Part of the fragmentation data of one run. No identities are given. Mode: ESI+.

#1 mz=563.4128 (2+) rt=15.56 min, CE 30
87.044|100  97.425|19  99.080|13  101.060|14  101.096|7  115.075|40  117.091|62  157.123|9  175.133|32  203.128|5  233.175|20  234.178|5  269.504|5  349.259|6  395.265|4  563.414|6  771.782|5  876.626|6

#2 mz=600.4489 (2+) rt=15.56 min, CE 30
87.044|38  89.060|17  99.080|22  101.096|17  108.086|11  115.075|49  117.091|100  123.541|11  131.070|11  133.086|14  157.122|17  175.133|59  204.154|13  233.175|48  274.549|11  365.107|11  577.945|11  834.576|13

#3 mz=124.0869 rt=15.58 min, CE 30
62.105|84  64.556|83  71.315|95  76.615|100  91.101|80  94.040|83  111.492|96

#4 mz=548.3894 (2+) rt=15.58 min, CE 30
87.044|100  101.096|4  115.075|10  117.091|16  157.123|6  175.133|8  203.128|7  233.175|7  264.269|8  395.263|4  548.391|7

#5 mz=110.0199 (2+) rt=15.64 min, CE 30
53.522|86  59.167|74  80.081|80  97.107|100  111.638|71  120.935|89  174.730|71  209.210|77

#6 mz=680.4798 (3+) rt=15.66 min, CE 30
175.133|8  193.050|8  383.142|15  439.202|59  495.265|98  496.270|15  551.329|56  552.332|9  607.393|45  608.394|9  663.456|100  664.456|22  680.475|7  770.012|6  952.689|6  1368.857|6  1400.554|7  1906.982|8

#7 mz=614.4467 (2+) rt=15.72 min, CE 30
87.044|49  89.060|17  101.060|62  101.096|12  115.075|46  117.091|100  131.070|22  157.123|16  175.133|75  233.175|54  277.700|12  291.217|28  349.261|17  407.300|16  415.256|15  514.878|13  749.012|12  903.826|12

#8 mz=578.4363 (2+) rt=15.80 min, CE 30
87.044|58  97.425|20  99.080|19  101.096|18  108.086|28  115.075|37  117.091|100  157.123|16  175.133|69  204.154|25  233.175|68  241.688|13  262.197|17  270.710|11  291.217|28  349.258|11  407.300|15  561.412|14

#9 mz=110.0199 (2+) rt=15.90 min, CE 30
53.801|85  57.414|87  59.354|88  60.979|89  68.066|77  71.226|76  73.200|83  93.022|92  95.618|75  207.345|81  209.255|100  212.718|96

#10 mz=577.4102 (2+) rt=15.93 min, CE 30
87.044|100  97.422|7  97.428|8  99.081|9  101.096|4  115.075|11  117.091|22  133.086|4  157.122|8  175.133|14  203.128|6  233.175|11  284.707|11  291.218|6  395.258|4  489.259|5  577.409|11

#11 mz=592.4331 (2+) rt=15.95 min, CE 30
87.044|100  97.423|27  99.081|13  101.096|11  115.075|35  117.091|57  133.086|8  149.196|7  157.122|7  159.138|9  163.220|7  167.136|7  175.133|27  233.174|13  255.685|8  349.258|7  395.266|9  771.715|9

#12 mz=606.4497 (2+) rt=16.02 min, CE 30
87.044|36  97.065|32  97.425|47  99.081|13  101.096|23  115.076|100  117.091|63  157.123|25  175.133|76  231.159|10  233.175|53  240.680|22  241.687|12  269.702|12  291.217|23  439.738|10  597.932|13  771.760|10

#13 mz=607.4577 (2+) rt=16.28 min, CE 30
87.044|89  88.047|9  97.421|11  97.428|15  99.081|22  101.096|21  108.086|14  115.075|39  117.091|100  157.123|26  175.133|64  212.667|9  233.175|56  241.687|12  262.196|12  270.709|11  291.217|19  349.259|10

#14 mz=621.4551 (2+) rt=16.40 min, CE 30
87.044|100  97.065|6  97.424|28  101.096|8  115.075|29  117.091|48  157.122|9  159.138|7  175.132|29  203.128|10  226.916|6  233.175|22  239.654|6  314.291|6  407.298|9  447.268|6  689.803|7  1065.908|7

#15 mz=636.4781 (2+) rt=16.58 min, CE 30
97.065|10  97.426|43  99.080|20  101.096|14  108.086|15  115.075|62  117.091|100  157.122|24  175.133|69  233.175|44  241.687|10  291.216|26  299.728|9  349.259|11  357.769|9  407.302|10  507.962|9  771.650|11

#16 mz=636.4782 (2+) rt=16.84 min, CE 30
97.425|23  99.080|13  101.096|12  108.086|14  115.075|37  117.091|100  157.122|23  175.133|63  212.667|9  233.175|56  241.688|14  262.196|24  291.217|26  320.239|9  349.259|15  367.268|11  407.301|10  627.964|14

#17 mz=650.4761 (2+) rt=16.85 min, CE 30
97.426|57  99.080|25  108.086|13  115.075|67  117.091|100  119.450|11  133.086|18  157.123|24  175.133|84  203.129|11  227.200|28  233.175|43  246.155|10  262.195|12  538.762|12  856.334|13  1043.362|11  1176.726|14

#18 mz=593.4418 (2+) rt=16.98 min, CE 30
85.101|18  87.044|13  89.060|100  97.427|15  102.068|8  117.091|8  133.086|74  177.112|28  199.126|6  221.138|10  229.652|8  251.663|7  450.275|6  458.788|10  584.927|32  585.428|23  593.443|15  696.441|6

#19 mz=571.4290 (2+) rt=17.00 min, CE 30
80.055|11  85.101|11  87.044|15  89.060|100  97.427|13  102.068|5  117.091|10  133.086|62  177.112|21  221.138|8  229.652|7  385.364|7  428.259|8  428.765|5  436.773|10  562.916|29  563.415|13  571.429|15

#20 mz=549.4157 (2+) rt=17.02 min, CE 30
80.055|11  83.086|6  85.101|9  87.044|9  89.060|100  102.068|9  117.091|7  133.086|54  177.112|24  199.125|8  221.139|9  243.151|7  251.665|6  265.165|5  406.248|12  414.760|9  540.903|31  541.403|14

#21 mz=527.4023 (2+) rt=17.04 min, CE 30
73.029|6  80.055|10  85.101|8  87.044|16  89.060|100  97.422|9  97.428|10  102.067|6  133.086|40  177.112|16  221.138|9  273.678|7  384.238|7  384.735|6  518.888|14  519.387|9  679.059|6  860.805|6

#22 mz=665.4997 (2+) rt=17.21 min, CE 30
97.422|19  99.080|19  101.096|11  108.086|20  115.075|48  117.091|100  133.086|8  157.122|17  175.133|66  204.154|12  233.175|41  241.689|14  262.196|21  270.708|8  291.215|18  299.731|10  349.260|8  674.491|8

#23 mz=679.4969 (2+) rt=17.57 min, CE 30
97.065|13  97.426|29  99.080|28  101.096|14  108.086|12  115.075|61  117.091|100  133.086|19  157.122|31  159.138|12  175.133|53  193.049|11  233.175|39  255.686|8  284.706|9  291.217|12  349.260|11  679.494|12

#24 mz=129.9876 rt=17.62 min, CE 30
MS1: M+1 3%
56.080|74  63.109|76  75.119|73  86.134|100  121.775|80

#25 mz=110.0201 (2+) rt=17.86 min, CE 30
50.884|63  52.142|76  54.497|72  57.112|100  82.058|66  84.715|76  103.021|84  118.754|80  120.572|88  131.159|89

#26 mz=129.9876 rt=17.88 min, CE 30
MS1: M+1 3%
52.743|81  53.588|70  56.754|77  68.643|69  71.011|76  97.424|100  110.398|83  120.197|75

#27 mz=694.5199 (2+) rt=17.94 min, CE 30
97.065|12  97.426|22  99.081|21  101.096|12  108.086|20  115.075|44  117.091|100  133.086|13  157.123|27  159.138|9  175.133|64  233.175|48  241.688|14  262.196|12  291.217|15  349.260|12  407.300|17  686.005|9

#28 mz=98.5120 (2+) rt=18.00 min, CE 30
55.055|11  56.943|19  59.705|14  67.852|100  72.938|18  80.519|13  81.070|47  169.606|12

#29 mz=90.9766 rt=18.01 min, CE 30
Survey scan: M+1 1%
56.204|48  69.985|100  71.557|51  88.004|72

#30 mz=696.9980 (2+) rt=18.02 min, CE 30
115.075|33  117.091|100  133.086|43  157.122|26  175.133|56  186.124|46  215.145|32  233.175|30  244.166|34  273.186|31  389.251|42  447.293|35  505.335|37  563.377|28  621.419|25  679.463|25  696.995|26  737.504|23

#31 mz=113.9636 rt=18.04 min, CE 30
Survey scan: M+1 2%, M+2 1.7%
64.188|59  66.980|70  69.978|100  85.488|59  93.177|68  101.910|68

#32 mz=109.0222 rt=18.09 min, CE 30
52.946|85  76.847|100  89.706|93

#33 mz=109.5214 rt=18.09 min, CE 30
60.814|74  70.038|100  91.637|56  96.934|52  104.164|59

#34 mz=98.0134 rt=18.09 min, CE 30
55.935|15  56.943|92  57.935|40  71.930|7  72.938|100  81.981|8  87.004|45  90.948|20

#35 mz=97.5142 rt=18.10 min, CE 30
55.935|43  56.943|60  57.935|7  72.938|100  87.004|25  90.948|38  96.009|5

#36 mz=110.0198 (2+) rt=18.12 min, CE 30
53.398|87  63.474|67  68.410|67  70.231|93  70.235|90  72.826|75  77.682|66  92.461|69  97.424|100  98.045|73  104.922|73  123.815|79  146.551|75  216.663|80

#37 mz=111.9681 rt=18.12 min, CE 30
52.638|81  58.505|73  69.798|100  73.673|76  82.052|69  97.424|86

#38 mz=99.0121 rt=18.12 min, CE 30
55.055|12  57.936|100  72.938|30  78.110|11  87.004|63  90.948|16  96.009|15  97.010|21

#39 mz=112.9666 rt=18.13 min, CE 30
51.450|24  60.484|24  68.624|100  91.923|30  97.425|52

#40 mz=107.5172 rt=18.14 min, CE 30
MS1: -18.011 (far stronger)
56.868|81  60.606|85  69.836|100  84.048|82  94.576|100  98.526|96

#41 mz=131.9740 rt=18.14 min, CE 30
52.936|8  72.938|30  76.890|8  88.004|100  89.002|33  90.947|12  97.009|97  98.007|28  106.015|8  111.020|30  113.964|15  115.964|11  117.960|11

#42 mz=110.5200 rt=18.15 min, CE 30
64.904|92  81.670|100  89.483|100

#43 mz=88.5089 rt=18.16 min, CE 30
55.935|8  70.942|5  71.941|6  72.938|39  74.998|12  77.999|7  84.003|5  86.007|18  87.004|100

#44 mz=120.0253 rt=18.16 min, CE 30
53.182|72  61.701|73  70.602|76  87.461|80  94.837|100

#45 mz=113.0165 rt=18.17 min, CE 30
70.207|100  104.581|79

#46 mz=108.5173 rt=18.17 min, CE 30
61.801|91  90.169|100

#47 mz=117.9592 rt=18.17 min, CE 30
53.280|99  53.897|100  66.755|94

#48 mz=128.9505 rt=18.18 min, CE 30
55.709|61  66.275|72  71.857|89  74.622|69  78.249|100  110.247|68

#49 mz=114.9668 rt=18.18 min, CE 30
57.217|92  60.077|88  72.967|90  73.723|100  111.721|91

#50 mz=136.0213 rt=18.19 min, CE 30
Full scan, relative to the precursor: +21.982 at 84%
54.174|31  59.154|30  66.427|29  69.824|31  74.365|33  87.601|35  136.022|100

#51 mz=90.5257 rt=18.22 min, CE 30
55.935|5  57.935|24  59.931|5  72.081|5  72.938|26  73.938|9  87.004|27  88.004|100  89.002|10

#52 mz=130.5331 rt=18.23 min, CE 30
69.932|99  69.935|100  83.048|85  87.004|100

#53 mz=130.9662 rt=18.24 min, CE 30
52.800|37  70.602|40  70.609|45  88.004|62  97.010|100  102.052|46  105.534|38  112.678|42

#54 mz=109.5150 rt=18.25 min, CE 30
51.779|100  52.821|95  56.907|95  58.472|95  62.523|86  66.831|92  67.674|96  72.097|90

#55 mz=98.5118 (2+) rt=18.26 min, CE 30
55.055|12  56.943|30  57.935|72  69.726|16  72.938|73  79.055|11  81.070|34  87.004|100  88.004|18  90.654|10  90.948|26  96.009|18  97.010|17  98.512|16  113.964|77  115.965|17  116.972|15  131.974|53

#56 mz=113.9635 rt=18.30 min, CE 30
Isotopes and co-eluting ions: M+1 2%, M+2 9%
69.628|100  108.803|39  111.812|36

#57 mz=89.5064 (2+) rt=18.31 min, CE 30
55.935|5  72.938|23  74.998|5  75.496|4  77.999|5  87.004|86  96.009|16  98.512|20  108.958|13  113.964|100  115.964|5  131.974|61  154.990|14

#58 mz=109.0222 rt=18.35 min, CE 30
61.900|93  70.202|78  71.880|75  88.339|100  93.724|76

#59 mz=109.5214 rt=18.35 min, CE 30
75.425|81  98.122|100

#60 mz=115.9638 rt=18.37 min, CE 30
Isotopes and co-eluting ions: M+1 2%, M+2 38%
55.396|43  59.033|52  69.595|100  75.626|41  97.425|72

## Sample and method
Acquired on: Thermo Scientific Q Exactive Plus
Repository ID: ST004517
